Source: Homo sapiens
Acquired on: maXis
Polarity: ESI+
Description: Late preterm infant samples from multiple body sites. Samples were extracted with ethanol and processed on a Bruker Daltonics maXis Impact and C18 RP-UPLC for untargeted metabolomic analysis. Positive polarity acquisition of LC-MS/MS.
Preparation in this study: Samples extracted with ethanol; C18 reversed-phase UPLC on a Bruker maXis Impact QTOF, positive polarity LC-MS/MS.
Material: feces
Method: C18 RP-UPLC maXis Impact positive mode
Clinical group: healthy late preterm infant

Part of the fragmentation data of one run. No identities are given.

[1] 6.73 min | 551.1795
149.057 / 999
105.031 / 125
150.060 / 101
193.081 / 68
548.375 / 47
163.072 / 41

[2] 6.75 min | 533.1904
163.072 / 999
105.032 / 851
362.120 / 788
503.127 / 774
399.103 / 443
521.138 / 309
301.103 / 264
504.131 / 246
381.094 / 129
215.018 / 126
164.075 / 107
400.106 / 106
363.123 / 104
522.140 / 95

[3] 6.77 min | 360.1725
163.072 / 999
105.031 / 944
215.018 / 100
164.075 / 96
197.007 / 65
106.035 / 59

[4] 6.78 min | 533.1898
163.072 / 999
105.032 / 853
503.127 / 765
362.120 / 732
399.103 / 452
521.137 / 270
301.102 / 264
504.131 / 236
381.093 / 140
215.017 / 130
164.075 / 115
400.106 / 113
149.056 / 91
363.123 / 90

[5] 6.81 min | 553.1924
553.192 / 999
149.056 / 287
333.087 / 234
431.158 / 156
105.032 / 109
163.072 / 75
293.205 / 43
106.047 / 38
432.158 / 36
334.090 / 34
227.122 / 30
233.072 / 25
189.110 / 23
150.061 / 22

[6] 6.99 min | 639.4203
133.088 / 999
636.387 / 938
636.889 / 650
247.210 / 544
89.062 / 514
121.067 / 424
177.115 / 386
291.237 / 345
637.391 / 320
124.083 / 223
165.094 / 223
102.070 / 205
147.083 / 170
146.097 / 131

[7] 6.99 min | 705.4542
133.088 / 999
702.428 / 850
702.931 / 627
247.210 / 567
177.116 / 504
89.062 / 492
365.143 / 463
291.237 / 426
703.431 / 325
121.067 / 311
124.083 / 190
144.080 / 172
165.093 / 170
102.070 / 167

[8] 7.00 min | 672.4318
133.088 / 999
247.210 / 780
89.062 / 699
291.237 / 573
177.115 / 507
451.238 / 405
407.211 / 365
144.080 / 350
121.067 / 299
495.266 / 289
166.094 / 285
147.083 / 202
165.094 / 193
363.184 / 168

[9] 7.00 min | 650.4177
133.088 / 999
247.210 / 756
89.062 / 616
177.115 / 513
291.237 / 511
407.212 / 443
451.239 / 425
495.266 / 346
121.067 / 321
184.076 / 306
144.080 / 306
166.093 / 239
147.083 / 205
165.094 / 202

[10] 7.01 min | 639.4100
636.388 / 999
133.088 / 739
636.889 / 671
247.210 / 494
89.062 / 471
121.067 / 384
177.116 / 357
291.237 / 321
637.392 / 306
165.094 / 171
124.084 / 170
451.239 / 154
102.070 / 147
147.083 / 142

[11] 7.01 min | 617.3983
614.375 / 999
133.089 / 643
614.877 / 638
247.211 / 416
89.063 / 390
540.016 / 367
121.067 / 332
177.115 / 293
615.377 / 281
291.238 / 230
165.094 / 179
124.084 / 168
478.000 / 154
558.029 / 147

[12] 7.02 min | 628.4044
133.089 / 999
247.210 / 783
89.062 / 614
177.116 / 510
291.237 / 505
451.238 / 479
407.211 / 361
121.067 / 330
495.266 / 294
144.079 / 267
165.094 / 228
221.143 / 187
147.083 / 173
166.094 / 170

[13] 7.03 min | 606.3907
133.089 / 999
247.211 / 840
89.062 / 712
177.116 / 575
451.240 / 529
291.237 / 528
407.213 / 488
121.067 / 457
495.264 / 399
147.084 / 257
144.079 / 254
363.184 / 250
166.094 / 222
85.104 / 197

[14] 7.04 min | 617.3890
617.382 / 999
614.373 / 147
133.088 / 98
614.874 / 97
540.015 / 89
247.210 / 67
89.062 / 59
121.067 / 48
615.377 / 47
177.116 / 45
291.237 / 41
319.230 / 38
558.026 / 35
477.998 / 32

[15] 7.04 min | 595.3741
595.368 / 999
592.360 / 138
592.862 / 101
133.089 / 98
89.062 / 65
247.210 / 58
593.363 / 52
121.067 / 47
177.115 / 39
291.238 / 34
124.083 / 23
451.239 / 22
165.094 / 22
147.083 / 21

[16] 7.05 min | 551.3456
551.341 / 999
548.332 / 167
548.834 / 120
133.088 / 117
549.335 / 75
89.062 / 67
121.067 / 67
247.210 / 66
177.116 / 49
291.237 / 35
451.238 / 31
407.211 / 28
165.095 / 27
147.082 / 24

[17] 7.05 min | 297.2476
169.125 / 999
95.088 / 384
155.147 / 326
109.104 / 284
81.073 / 248
135.119 / 172
93.072 / 156
79.057 / 133
149.136 / 106
127.114 / 99
107.087 / 97
279.237 / 89
67.056 / 86
170.131 / 85

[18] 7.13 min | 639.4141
639.417 / 999
133.089 / 33
184.076 / 21
89.062 / 17
636.386 / 16
637.397 / 16
177.114 / 14
121.067 / 14
636.890 / 12
247.209 / 10
451.238 / 10
291.239 / 9
144.080 / 8
102.069 / 8

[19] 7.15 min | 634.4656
133.089 / 999
337.112 / 942
291.237 / 678
247.210 / 634
177.116 / 462
89.063 / 409
121.067 / 295
165.095 / 272
617.441 / 193
147.084 / 168
338.115 / 147
335.265 / 135
292.242 / 134
273.226 / 121

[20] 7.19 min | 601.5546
283.270 / 999
265.259 / 735
247.248 / 438
284.273 / 195
266.262 / 157
153.131 / 128
139.115 / 120
149.136 / 113
167.147 / 109
163.152 / 107
135.120 / 99
181.163 / 98
195.179 / 90
248.251 / 84

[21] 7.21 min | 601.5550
283.270 / 999
265.259 / 716
247.248 / 448
284.274 / 188
381.103 / 181
266.262 / 151
233.083 / 142
139.115 / 129
153.131 / 125
167.147 / 110
149.136 / 108
163.152 / 104
181.162 / 103
135.120 / 94

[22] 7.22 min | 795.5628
795.562 / 999
793.544 / 34
133.088 / 15
793.992 / 14
89.063 / 9
177.115 / 7
261.225 / 5

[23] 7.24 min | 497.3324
497.332 / 999
494.324 / 192
133.089 / 112
494.822 / 98
89.062 / 86
495.327 / 69
177.115 / 43
433.202 / 30
415.193 / 29
241.221 / 22
251.082 / 19
102.071 / 18
124.084 / 16
85.104 / 16

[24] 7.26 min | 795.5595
795.560 / 999
793.542 / 13
133.088 / 9
793.491 / 9
793.990 / 6
177.115 / 6

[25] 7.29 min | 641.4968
133.088 / 999
639.417 / 746
89.062 / 521
177.116 / 496
85.104 / 206
639.897 / 148
221.144 / 139
178.118 / 81
87.047 / 81
113.135 / 78
71.089 / 70
638.423 / 69
127.152 / 69
134.090 / 66

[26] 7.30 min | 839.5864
839.586 / 999
837.571 / 27
133.088 / 15
836.627 / 7
177.115 / 7
835.635 / 6
89.062 / 6

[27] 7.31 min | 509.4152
507.338 / 999
133.089 / 628
89.062 / 612
177.115 / 272
85.103 / 155
327.210 / 86
333.198 / 86
134.094 / 86
178.120 / 74
289.170 / 46
97.104 / 45
71.088 / 45
419.233 / 44
221.139 / 44

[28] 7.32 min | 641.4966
133.088 / 999
89.062 / 550
177.115 / 409
639.415 / 229
85.104 / 156
117.095 / 93
221.141 / 80
134.092 / 69
183.214 / 66
113.135 / 56
99.120 / 51
127.151 / 51
161.120 / 50
639.901 / 49

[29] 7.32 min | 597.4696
133.088 / 999
89.062 / 546
177.115 / 355
595.391 / 246
85.105 / 145
415.264 / 77
134.093 / 62
221.140 / 62
428.280 / 58
127.151 / 56
99.118 / 54
117.094 / 48
90.066 / 40
131.073 / 40

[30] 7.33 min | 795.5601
795.561 / 999
133.089 / 9

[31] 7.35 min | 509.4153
133.089 / 999
89.063 / 857
507.339 / 428
177.116 / 370
85.104 / 287
333.194 / 116
221.144 / 83
111.119 / 82
283.179 / 78
289.171 / 78
71.089 / 77
117.093 / 73
377.223 / 72
327.207 / 69

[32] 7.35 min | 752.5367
751.534 / 999
752.537 / 395

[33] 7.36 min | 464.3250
133.089 / 999
89.062 / 917
177.116 / 269
85.104 / 209
333.196 / 162
71.089 / 120
289.168 / 115
433.200 / 107
239.156 / 89
283.178 / 79
377.221 / 78
415.190 / 70
107.073 / 65
113.134 / 65

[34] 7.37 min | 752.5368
751.534 / 999
752.537 / 384

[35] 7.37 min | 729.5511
133.089 / 999
89.062 / 535
177.115 / 429
184.077 / 314
183.215 / 156
221.143 / 114
127.151 / 99
85.104 / 91
117.093 / 74
727.469 / 73
467.384 / 72
131.073 / 71
87.047 / 64
134.093 / 63

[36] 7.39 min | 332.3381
240.273 / 999
332.338 / 930
91.057 / 812
241.277 / 148
92.060 / 63

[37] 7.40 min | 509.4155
133.089 / 999
89.062 / 805
177.116 / 343
85.104 / 230
327.209 / 112
507.339 / 101
71.089 / 97
134.091 / 85
340.224 / 63
183.216 / 61
221.143 / 54
90.063 / 51
239.157 / 48
117.093 / 47

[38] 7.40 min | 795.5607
795.562 / 999
133.088 / 8

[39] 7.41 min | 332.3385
240.274 / 999
332.339 / 956
91.057 / 802
241.278 / 143
92.061 / 56

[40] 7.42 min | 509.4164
133.089 / 999
89.062 / 865
177.116 / 326
85.105 / 238
274.184 / 116
71.089 / 116
183.215 / 98
134.093 / 81
327.208 / 80
507.339 / 72
283.183 / 66
127.151 / 65
99.120 / 59
239.154 / 57

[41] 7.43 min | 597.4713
133.089 / 999
89.062 / 657
177.115 / 436
183.215 / 144
85.104 / 134
362.242 / 100
71.089 / 84
117.094 / 70
221.142 / 69
134.092 / 68
113.135 / 68
87.047 / 61
415.263 / 59
384.254 / 59

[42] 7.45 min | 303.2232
89.026 / 999
145.089 / 220
71.016 / 183
99.010 / 50

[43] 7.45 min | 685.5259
133.089 / 999
89.062 / 515
177.116 / 409
183.215 / 165
85.104 / 149
117.095 / 80
221.142 / 75
113.135 / 72
271.268 / 61
127.151 / 60
384.255 / 54
134.092 / 53
362.244 / 52
141.168 / 51

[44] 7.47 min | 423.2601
180.994 / 999
152.998 / 396
162.983 / 313
199.004 / 160
134.987 / 98
237.057 / 51
181.997 / 45

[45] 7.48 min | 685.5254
133.089 / 999
89.062 / 565
177.116 / 456
183.214 / 157
472.309 / 150
85.104 / 127
221.142 / 91
117.093 / 76
472.809 / 76
134.092 / 60
113.134 / 58
384.256 / 57
131.074 / 52
315.295 / 51

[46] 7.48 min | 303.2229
89.026 / 999
71.016 / 250
145.089 / 193
99.010 / 76

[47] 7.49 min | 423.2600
180.993 / 999
152.998 / 475
162.983 / 358
199.004 / 150
134.987 / 125
181.997 / 43

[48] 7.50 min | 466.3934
180.993 / 999
89.063 / 990
133.089 / 889
252.171 / 439
177.115 / 297
199.004 / 238
85.104 / 223
152.998 / 194
162.984 / 176
283.181 / 140
161.069 / 136
195.127 / 108
237.057 / 100
71.089 / 95

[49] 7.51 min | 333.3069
240.274 / 999
91.057 / 692
89.062 / 350
241.276 / 220
151.100 / 173
149.064 / 106
85.104 / 100
133.088 / 73
92.061 / 47

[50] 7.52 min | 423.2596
180.993 / 999
152.998 / 473
162.982 / 346
199.004 / 154
134.987 / 115
237.057 / 42
181.997 / 41

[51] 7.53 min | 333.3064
240.275 / 999
91.057 / 584
89.062 / 481
85.104 / 245
241.277 / 182
149.063 / 179
151.099 / 171
133.088 / 77
71.088 / 64

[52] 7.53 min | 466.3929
89.062 / 999
133.089 / 884
180.993 / 351
177.116 / 269
252.172 / 218
85.104 / 162
71.089 / 158
283.181 / 122
152.999 / 95
199.004 / 89
162.982 / 83
134.092 / 82
161.069 / 81
239.153 / 64

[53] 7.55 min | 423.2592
180.993 / 999
152.998 / 462
162.982 / 353
199.004 / 155
134.987 / 110
237.057 / 41

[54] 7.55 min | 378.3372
89.062 / 999
133.089 / 709
195.126 / 490
85.103 / 343
71.089 / 235
177.115 / 111
151.098 / 107
107.073 / 79
90.065 / 56
145.103 / 52
113.136 / 48
196.131 / 46
99.120 / 46
127.153 / 42

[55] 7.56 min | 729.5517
133.089 / 999
89.062 / 565
177.116 / 487
184.077 / 450
183.214 / 191
85.104 / 103
87.046 / 80
695.417 / 77
134.093 / 69
117.093 / 66
178.118 / 61
113.135 / 56
445.237 / 56
221.142 / 51

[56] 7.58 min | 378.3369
89.062 / 999
133.089 / 639
85.104 / 300
195.126 / 275
151.100 / 171
71.088 / 165
177.115 / 114
107.073 / 97
196.130 / 61
90.066 / 55
134.091 / 54
145.103 / 50
69.073 / 48
86.107 / 44

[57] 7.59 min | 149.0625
105.037 / 999
95.051 / 408
77.042 / 154
149.061 / 142
106.039 / 93

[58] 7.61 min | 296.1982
296.198 / 999
207.057 / 655
251.084 / 625
277.100 / 443
233.074 / 434
163.030 / 387
161.068 / 364
183.081 / 316
205.095 / 280
181.041 / 262
139.055 / 177
225.069 / 159
189.047 / 157
145.021 / 133

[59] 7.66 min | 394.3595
89.062 / 999
133.089 / 944
195.126 / 668
151.100 / 402
85.104 / 194
177.116 / 161
71.088 / 138
377.333 / 100
230.159 / 87
107.071 / 67
183.214 / 55
134.094 / 45
139.052 / 41

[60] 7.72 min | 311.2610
149.062 / 999
105.035 / 424
311.262 / 221
81.073 / 57

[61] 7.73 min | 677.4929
677.493 / 999
365.142 / 232
337.110 / 122
366.148 / 41
675.474 / 23
338.112 / 15
675.435 / 15

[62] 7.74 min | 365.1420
365.142 / 999
251.086 / 102
243.107 / 97
105.035 / 76
215.025 / 70

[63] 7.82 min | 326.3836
326.384 / 999
186.224 / 219
187.228 / 28
184.208 / 21

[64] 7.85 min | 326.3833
326.383 / 999
186.224 / 220
187.228 / 29
184.209 / 22

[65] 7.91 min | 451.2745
451.274 / 999
89.062 / 187
133.089 / 182
239.156 / 91
195.124 / 71
121.102 / 67
177.113 / 52
147.119 / 49

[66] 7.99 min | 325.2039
186.224 / 999
325.205 / 381
187.228 / 89
184.208 / 74

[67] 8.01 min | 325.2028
186.224 / 999
325.203 / 657
187.226 / 149
184.206 / 104

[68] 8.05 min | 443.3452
443.342 / 999
441.325 / 99
389.179 / 60
259.035 / 51
179.070 / 47
339.233 / 46
109.102 / 43
147.121 / 40
135.121 / 39
427.367 / 34
357.233 / 33
315.102 / 28
343.172 / 28

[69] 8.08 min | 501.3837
501.384 / 999
499.382 / 285
498.282 / 20
261.112 / 18
165.092 / 15
499.301 / 14
337.165 / 13
498.376 / 13

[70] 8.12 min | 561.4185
559.389 / 999
117.094 / 210
559.318 / 74
175.134 / 66
261.111 / 49
87.045 / 43
325.203 / 43
558.347 / 41

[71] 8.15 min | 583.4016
583.402 / 999
580.398 / 29
558.021 / 23
581.408 / 17
133.089 / 17
580.897 / 17
267.162 / 15
389.252 / 14
175.134 / 14
581.302 / 14
117.094 / 13
563.384 / 13
317.181 / 13
505.346 / 12

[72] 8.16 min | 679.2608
365.141 / 999
337.109 / 417
366.145 / 254
338.111 / 104
677.489 / 98

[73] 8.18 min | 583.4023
583.404 / 999
581.390 / 16
157.102 / 15
389.261 / 15
447.301 / 14
505.346 / 13
558.029 / 13
580.383 / 13
177.117 / 12
117.091 / 12
331.215 / 11
337.105 / 11
233.180 / 10
581.352 / 10

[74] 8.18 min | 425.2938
425.293 / 999
180.991 / 165
152.997 / 61
162.980 / 35
133.088 / 26
120.083 / 24
199.000 / 23
119.087 / 22
134.986 / 15

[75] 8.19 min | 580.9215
117.091 / 999
175.135 / 993
447.299 / 905
578.415 / 773
579.375 / 712
437.236 / 679
337.110 / 662
357.267 / 640
267.165 / 607
505.344 / 607
577.389 / 574
578.389 / 547
233.180 / 535
149.061 / 513

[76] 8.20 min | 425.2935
425.295 / 999
180.993 / 242
162.981 / 105
152.996 / 100
134.987 / 88
199.003 / 44
181.993 / 39
159.122 / 33
163.149 / 29
161.134 / 26

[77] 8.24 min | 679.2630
365.141 / 999
337.109 / 424
366.141 / 215
338.113 / 124
677.477 / 65
367.146 / 51

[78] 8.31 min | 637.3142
581.251 / 999
393.092 / 380
637.315 / 372
582.254 / 334
525.188 / 318
337.028 / 288
526.191 / 92
147.119 / 78
583.257 / 65
469.124 / 60
394.096 / 58
239.050 / 50

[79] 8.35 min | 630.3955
630.394 / 999
445.320 / 97
367.116 / 93
411.143 / 73
489.346 / 72
627.428 / 61
401.297 / 60
323.092 / 57
337.113 / 50
325.199 / 48
621.420 / 47
551.304 / 44
499.197 / 43
133.088 / 42

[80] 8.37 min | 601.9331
315.100 / 999
259.038 / 497
545.255 / 480
117.093 / 450
527.246 / 417
175.135 / 355
179.069 / 316
599.371 / 246
365.142 / 234
447.295 / 230
499.246 / 228
125.002 / 227
471.181 / 198
505.347 / 163

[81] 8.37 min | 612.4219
612.423 / 999
609.385 / 72
608.880 / 65
609.344 / 62
283.267 / 40
117.093 / 35
610.340 / 27
265.127 / 25
209.062 / 20
609.919 / 19
417.244 / 18
317.179 / 17
610.388 / 17
269.133 / 16

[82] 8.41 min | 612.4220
612.423 / 999
609.384 / 128
608.881 / 112
609.883 / 40
610.354 / 26
610.419 / 25
315.103 / 23
269.138 / 22
389.257 / 20
175.135 / 19
505.335 / 18
323.086 / 16
169.028 / 15
179.068 / 15

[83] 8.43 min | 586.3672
586.365 / 999
533.376 / 89
367.117 / 89
445.320 / 77
489.345 / 74
401.293 / 73
125.001 / 71
411.144 / 65
455.169 / 62
577.395 / 56
117.094 / 49
357.260 / 46
499.201 / 42
471.332 / 41

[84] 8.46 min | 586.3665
586.366 / 999
584.396 / 107
583.395 / 105
323.089 / 98
445.321 / 97
367.117 / 92
489.343 / 86
455.174 / 76
577.402 / 72
499.200 / 70
533.375 / 68
411.146 / 60
558.016 / 59
543.230 / 56

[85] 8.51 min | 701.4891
701.489 / 999
184.075 / 269
687.491 / 44
699.483 / 36
310.293 / 24
699.398 / 23
688.492 / 21
133.087 / 18
698.466 / 15
257.087 / 15
177.115 / 15
125.001 / 15
169.027 / 15
89.061 / 13

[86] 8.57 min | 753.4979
184.075 / 999
753.498 / 883
445.317 / 74
367.116 / 47
401.289 / 46
323.089 / 45

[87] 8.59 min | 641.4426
641.443 / 999
325.203 / 76
337.109 / 46
117.092 / 28
638.426 / 21
175.135 / 20
505.336 / 18
447.299 / 18
297.282 / 15
639.441 / 15
133.087 / 15
125.001 / 15
389.257 / 14
85.104 / 13

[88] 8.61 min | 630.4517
117.093 / 999
447.295 / 627
175.134 / 598
389.257 / 512
621.426 / 397
505.342 / 366
233.177 / 360
313.201 / 350
563.380 / 331
627.440 / 290
331.215 / 284
622.432 / 270
371.243 / 199
81.032 / 194

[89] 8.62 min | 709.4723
709.471 / 999
184.075 / 364
365.141 / 222
401.290 / 141
323.090 / 114
357.265 / 55
366.142 / 34
339.255 / 34
707.407 / 32
707.491 / 32
185.077 / 31
706.410 / 30
313.240 / 28
706.547 / 28

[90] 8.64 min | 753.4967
184.075 / 999
753.497 / 995
401.293 / 92
323.091 / 85
445.316 / 47
367.115 / 42

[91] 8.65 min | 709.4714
709.471 / 999
184.075 / 321
365.140 / 210
401.293 / 117
323.091 / 114
357.265 / 107
366.146 / 42
707.427 / 38
707.497 / 37
706.544 / 36
706.391 / 34
339.254 / 31
279.060 / 27
445.317 / 26
